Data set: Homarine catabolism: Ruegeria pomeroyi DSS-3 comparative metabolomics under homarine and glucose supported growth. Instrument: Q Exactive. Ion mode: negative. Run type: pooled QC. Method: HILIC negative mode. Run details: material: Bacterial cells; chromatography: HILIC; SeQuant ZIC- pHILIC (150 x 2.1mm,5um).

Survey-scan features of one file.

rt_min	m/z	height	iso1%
12.06	130.0399	1.9e5	-
12.06	133.0507	1.8e5	-
12.06	186.0776	1.3e5	-
12.06	149.0458	9.7e4	-
12.06	90.0084	9.3e4	-
12.06	190.0727	6.2e4	-
12.07	310.9018	1.9e5	-
12.08	61.0171	2.6e5	-
12.08	274.1044	2.5e5	-
12.09	61.0165	2.5e5	-
12.09	171.0054	6.5e4	-
12.11	88.0391	7.9e4	-
12.14	118.9256	2.6e5	-
12.14	232.9242	3.0e5	-
12.14	292.8912	1.3e5	-
12.15	77.0533	2.0e5	-
12.16	93.0081	8.7e4	-
12.16	134.0712	7.2e4	-
12.16	102.0263	6.8e4	-
12.17	61.0174	1.7e5	-
12.17	107.0238	1.4e5	-
12.17	111.0187	7.6e4	-
12.17	120.0369	6.9e4	-
12.17	69.0081	6.3e4	-
12.17	208.9339	3.7e5	-
12.17	66.0084	3.4e5	-
12.17	105.0445	2.6e5	-
12.17	82.0398	2.5e5	-
12.17	122.0348	2.4e5	-
12.17	98.9655	1.9e5	-
12.17	159.0667	1.6e5	-
12.17	110.0347	1.5e5	-
12.17	210.9310	1.5e5	-
12.17	95.0237	1.5e5	-
12.17	114.0184	9.9e4	-
12.17	96.0078	9.0e4	-
12.17	72.9918	8.2e4	-
12.18	73.0282	1.4e5	-
12.18	156.9955	6.2e4	-
12.19	108.0191	1.1e5	-
12.19	286.9117	1.1e5	-
12.19	94.0034	6.8e4	-
12.19	84.0190	6.2e4	-
12.19	75.0075	3.8e5	-
12.19	61.0006	1.7e5	-
12.19	99.0187	1.1e5	-
12.19	125.0344	9.4e4	-
12.19	172.0619	7.0e4	-
12.19	61.9980	6.6e4	-
12.21	98.9477	1.8e5	-
12.22	96.9835	1.1e5	-
12.22	61.0171	9.4e4	-
12.22	160.0506	6.3e4	-
12.22	96.9761	4.1e5	-
12.25	137.0345	6.9e4	-
12.26	148.0505	2.2e5	-
12.26	136.9903	1.9e5	-
12.26	171.0667	1.7e5	-
12.26	202.0727	6.2e4	-
12.29	61.0164	9.8e4	-
12.31	61.0167	1.6e5	-
12.32	121.0395	9.2e4	-
12.32	92.0241	2.9e5	-
12.32	86.0234	1.7e5	-
12.32	66.0084	1.6e5	-
12.32	138.0661	1.2e5	-
12.32	97.0394	9.9e4	-
12.38	96.9835	9.9e4	-
12.38	313.9308	9.7e4	-
12.38	235.9531	1.4e5	-
12.40	61.0359	6.0e4	-
12.40	105.0445	2.2e5	-
12.40	88.0027	7.0e4	-
12.41	275.1248	1.7e5	-
12.41	76.9867	8.0e4	-
12.41	173.0823	6.9e4	-
12.43	61.0166	1.5e5	-
12.43	61.0009	9.1e4	-
12.43	61.0174	8.2e4	-
12.45	194.9391	1.7e5	-
12.46	157.0509	1.6e5	-
12.46	90.0085	9.4e4	-
12.46	93.0081	8.7e4	-
12.47	61.0167	1.3e5	-
12.48	75.0074	2.8e5	-
12.48	92.0241	2.8e5	-
12.49	96.9761	3.1e5	-
12.50	61.0169	1.1e5	-
12.54	163.0615	1.9e5	-
12.54	123.0551	1.8e5	8
12.54	110.0347	1.6e5	-
12.55	147.0665	1.4e5	-
12.55	111.0551	1.2e5	-
12.55	109.0758	7.6e4	-
12.56	73.0282	7.5e4	-
12.58	118.9256	2.1e5	-
12.59	166.0534	1.3e5	-
12.60	118.0398	1.9e5	-
12.60	144.0556	8.8e4	-
12.62	92.0241	2.6e5	-
12.62	136.0505	2.2e5	8
12.62	134.0348	2.1e5	-
12.62	95.0238	1.3e5	-
12.62	107.0238	1.2e5	-
12.62	65.9972	1.1e5	-
12.62	99.0187	1.1e5	-
12.62	189.0774	8.5e4	-
12.62	149.0457	8.0e4	-
12.62	88.0027	6.3e4	-
12.63	145.0509	3.9e5	8
12.63	107.0431	1.6e5	-
12.63	93.0081	8.5e4	-
12.64	75.0075	2.8e5	-
12.64	122.0346	1.5e5	-
12.65	61.0165	1.1e5	-
12.65	61.0170	1.0e5	-
12.67	96.9761	3.1e5	-
12.67	471.0845	2.7e5	15
12.67	352.1456	2.4e5	-
12.67	146.0713	7.5e4	-
12.67	549.0620	7.0e4	-
12.67	133.0395	6.8e4	-
12.67	187.0617	6.7e4	-
12.68	122.0347	1.9e5	-
12.68	136.0505	1.8e5	-
12.68	177.0772	7.2e4	-
12.68	375.1308	1.3e5	-
12.69	80.9639	1.8e5	-
12.70	103.0024	1.7e5	-
12.71	121.0283	1.3e5	-
12.71	416.1446	1.7e5	-
12.71	61.0168	9.1e4	-
12.72	96.9761	2.6e5	-
12.73	102.0548	1.7e5	-
12.73	389.1256	1.6e5	-
12.73	98.9655	1.3e5	-
12.73	72.9918	6.2e4	-
12.74	96.9761	2.4e5	-
12.76	96.9761	2.6e5	-
12.77	115.0024	2.0e5	9
12.79	61.0163	8.2e4	-
12.79	132.0555	3.6e5	-
12.79	134.0348	1.1e5	-
12.81	89.0231	7.1e4	-
12.81	95.9788	3.8e5	-
12.81	96.9761	2.7e5	-
12.82	75.0075	2.8e5	-
12.82	115.0024	2.5e5	-
12.82	96.9835	8.4e4	-
12.83	234.9320	6.3e4	-
12.84	134.0164	1.7e5	-
12.84	214.0806	7.1e4	-
12.85	95.9788	3.9e5	-
12.85	61.0007	9.7e4	-
12.86	114.9333	2.8e5	-
12.87	91.0289	3.5e5	-
12.87	134.0348	1.4e5	-
12.87	122.0348	1.3e5	-
12.87	110.0347	1.2e5	-
12.88	86.0234	1.4e5	-
12.89	95.9788	3.6e5	-
12.90	114.9332	2.9e5	-
12.91	96.9761	2.6e5	-
12.92	61.0167	1.4e5	-
12.92	138.9094	6.5e4	-
12.93	75.0074	2.4e5	-
12.93	96.9588	9.8e4	-
12.93	482.1017	7.3e4	22
12.94	152.9852	1.2e5	-
12.98	75.0075	2.4e5	-
12.98	90.9700	1.8e5	-
12.98	118.9256	1.8e5	-
12.99	61.0166	1.3e5	-
12.99	87.0438	7.8e4	-
13.00	132.0555	3.4e5	-
13.00	88.0027	6.7e4	-
13.00	146.0448	6.4e4	-
13.02	118.9256	1.8e5	-
13.02	61.0168	1.3e5	-
13.03	61.0170	1.4e5	-
13.03	118.0398	1.2e5	-
13.06	132.0555	3.6e5	-
13.06	120.0555	1.5e5	-
13.06	107.0238	9.3e4	-
13.06	92.0241	2.1e5	5
13.07	99.9245	2.7e5	-
13.07	61.0164	8.6e4	-
13.08	136.8905	3.0e5	-
13.08	146.0448	2.2e5	-
13.08	135.8936	1.2e5	-
13.10	91.0288	3.3e5	-
13.10	66.0084	1.0e5	-
13.10	61.0168	1.3e5	-
13.14	96.9761	2.4e5	-
13.15	95.9788	3.5e5	-
13.15	98.9477	1.4e5	-
13.15	75.0075	2.4e5	-
13.15	133.0131	2.4e5	-
13.15	61.0164	9.9e4	-
13.16	122.0347	7.9e4	-
13.18	122.9663	7.2e4	-
13.18	107.0353	3.0e5	-
13.19	95.9788	3.3e5	-
13.19	61.0172	8.5e4	-
13.19	75.0074	2.2e5	-
13.20	96.9761	2.1e5	-
13.22	114.9328	3.1e5	-
13.23	96.9761	2.2e5	-
13.23	109.0394	3.2e5	-
13.23	99.9245	2.5e5	-
13.26	61.0169	9.8e4	-
13.27	109.0394	2.5e5	-
13.27	133.0130	1.5e5	-
13.27	101.0595	7.8e4	-
13.28	122.0346	1.0e5	-
13.29	138.9093	6.1e4	-
13.31	162.9590	8.2e4	-
13.32	91.0288	2.7e5	6
13.32	82.0397	1.5e5	-
13.32	61.0166	9.6e4	-
13.32	101.0594	8.0e4	-
13.32	122.0347	1.0e5	-
13.33	96.9761	2.0e5	-
13.35	75.0074	2.7e5	-
13.35	96.9835	6.2e4	-
13.36	96.9761	2.1e5	-
13.36	146.9649	1.1e5	-
13.36	178.9022	6.0e4	-
13.37	109.0758	8.2e4	-
13.37	100.9843	1.2e5	-
13.38	131.0352	1.8e5	-
13.38	122.0347	1.6e5	-
13.38	130.0399	1.4e5	-
13.38	111.0187	6.0e4	-
13.39	90.9700	1.9e5	-
13.40	96.9761	2.2e5	-
13.41	61.0165	1.3e5	-
13.42	61.0171	1.6e5	-
13.43	114.9333	2.8e5	-
13.43	122.9663	6.3e4	-
13.44	95.9788	3.0e5	-
13.45	122.0347	1.0e5	-
13.45	61.0159	7.8e4	-
13.45	189.0773	6.3e4	-
13.46	96.9588	2.3e5	-
13.48	61.0166	1.1e5	-
13.49	367.0355	2.0e5	-
13.49	91.0288	3.0e5	7
13.49	61.0166	1.8e5	-
13.49	121.0507	1.4e5	-
13.49	118.0398	1.2e5	-
13.49	130.0399	1.2e5	-
13.49	122.0347	1.2e5	-
13.49	171.0667	1.1e5	-
13.49	133.0508	9.3e4	-
13.49	138.0661	8.6e4	-
13.49	162.0663	6.5e4	-
13.51	61.0169	2.4e5	-
13.53	91.0288	2.5e5	-
13.53	122.0347	1.1e5	-
13.53	128.0341	7.7e4	-
13.54	114.9332	3.2e5	-
13.54	61.0173	1.4e5	-
13.55	171.9904	3.0e5	-
13.57	96.9761	2.0e5	-
13.57	90.9700	1.8e5	-
13.58	259.0222	1.3e5	-
13.60	122.0348	1.2e5	-
13.60	66.0084	1.1e5	-
13.61	61.0169	8.5e4	-
13.64	90.9700	1.8e5	-
13.67	95.9789	3.0e5	-
13.67	98.9477	1.3e5	-
13.68	61.0168	7.4e4	-
13.68	122.9663	6.3e4	-
13.74	118.9408	2.0e5	-
13.78	98.9545	1.6e5	-
13.78	109.0394	3.9e5	-
13.78	61.0166	8.7e4	-
13.80	161.9125	9.1e4	-
13.81	61.0011	6.3e4	-
13.81	149.0081	7.1e4	-
13.82	143.9145	2.7e5	-
13.82	99.9245	4.0e5	-
13.83	336.8585	7.1e4	-
13.83	238.8909	6.0e4	-
13.83	61.0167	1.7e5	-
13.83	252.9144	1.4e5	-
13.83	143.9145	3.2e5	-
13.84	270.9252	1.6e5	-
13.84	217.8533	8.1e4	-
13.85	216.8531	3.5e5	-
13.85	61.0168	1.1e5	-
13.87	118.9408	3.2e5	-
13.87	294.8308	3.3e5	30
13.87	409.0007	7.8e4	-
13.89	136.0504	1.3e5	-
13.90	115.9194	6.7e4	-
13.90	121.0507	1.3e5	-
13.90	108.0190	6.5e4	-
13.93	138.9695	2.8e5	-
13.93	61.0163	1.8e5	-
13.94	61.0168	2.0e5	-
13.94	61.0360	7.0e4	-
13.94	66.0084	6.6e4	-
13.94	141.0004	7.1e4	-
13.97	61.0166	2.4e5	-
13.97	90.9700	1.5e5	-
13.97	138.9695	3.6e5	-
13.98	667.0640	1.1e5	-
13.98	611.1438	2.9e5	30
13.98	142.9720	2.3e5	-
13.98	240.9023	7.6e4	-
13.99	97.9786	1.3e5	-
13.99	109.0758	1.0e5	-
13.99	139.9729	7.6e4	-
14.00	65.9972	1.0e5	-
14.00	66.0084	9.4e4	-
14.00	198.8810	6.3e4	-
14.01	86.0234	1.5e5	-
14.01	92.0492	7.9e4	-
14.01	669.0605	7.8e4	-
14.01	129.0909	7.3e4	-
14.01	275.0884	5.9e4	-
14.02	238.9443	1.9e5	-
14.02	97.9629	2.0e5	-
14.02	333.0283	9.4e4	-
14.02	194.8902	6.8e4	-
14.02	277.8419	6.0e4	-
14.03	96.7117	1.3e5	-
14.04	120.0554	3.8e5	-
14.04	148.0505	3.2e5	-
14.04	131.0351	3.1e5	-
14.04	134.0349	3.1e5	-
14.04	92.0241	3.0e5	-
14.04	136.0505	2.8e5	-
14.04	105.0445	2.7e5	-
14.04	82.0285	2.7e5	-
14.04	130.0399	2.5e5	-
14.04	123.0551	2.5e5	-
14.04	68.0129	2.5e5	-
14.04	163.0615	2.3e5	-
14.04	150.0663	2.3e5	-
14.04	171.0667	2.3e5	-
14.04	121.0508	2.1e5	-
14.04	122.0348	2.1e5	-
14.04	159.0667	2.0e5	-
14.04	65.0132	2.0e5	-
14.04	157.0509	1.9e5	-
14.04	82.0398	1.8e5	-
14.04	133.0507	1.6e5	-
14.04	186.0775	1.5e5	-
14.04	124.0504	1.5e5	-
14.04	147.0665	1.4e5	-
14.04	95.0238	1.3e5	-
14.04	162.0663	1.2e5	-
14.04	175.0616	1.1e5	-
14.04	137.0343	8.8e4	-
14.04	114.0183	7.7e4	-
14.04	100.0391	6.0e4	-
14.04	99.0187	9.5e4	-
14.05	157.1224	1.2e5	-
14.05	232.8738	7.2e4	-
14.05	61.1153	1.9e5	-
14.05	74.0234	1.2e5	-
14.06	61.0166	2.7e5	-
14.06	709.1115	1.5e5	-
14.06	152.9165	1.0e5	-
14.06	87.0074	7.1e4	-
14.06	61.0011	2.6e5	-
14.06	254.8940	2.6e5	-
14.06	96.7119	1.9e5	-
14.07	205.1592	1.1e5	-
14.07	101.0594	1.1e5	-
14.08	257.8447	1.3e5	-
14.08	123.9214	9.6e4	-
14.08	227.0450	1.5e5	-
14.08	198.8807	1.2e5	-
14.08	214.0802	1.2e5	-
14.08	93.0334	1.2e5	-
14.08	87.0439	1.1e5	-
14.09	261.8354	2.2e5	-
14.09	305.0687	1.6e5	-
14.09	61.0362	1.3e5	-
14.09	435.9197	3.4e5	-
14.09	81.9518	1.2e5	-
14.09	198.9267	1.0e5	-
14.10	61.0360	2.0e5	-
14.10	218.9047	1.5e5	-
14.10	260.8393	3.3e5	-
14.10	236.8833	1.8e5	-
14.10	80.9639	3.1e5	-
14.10	97.2064	2.8e5	-
14.11	61.0005	3.4e5	-
14.11	314.8768	2.6e5	-
14.11	330.8416	1.7e5	-
14.11	84.0078	1.2e5	-
14.11	123.9673	1.1e5	-
14.11	65.0132	3.7e5	-
14.11	92.0242	3.5e5	-
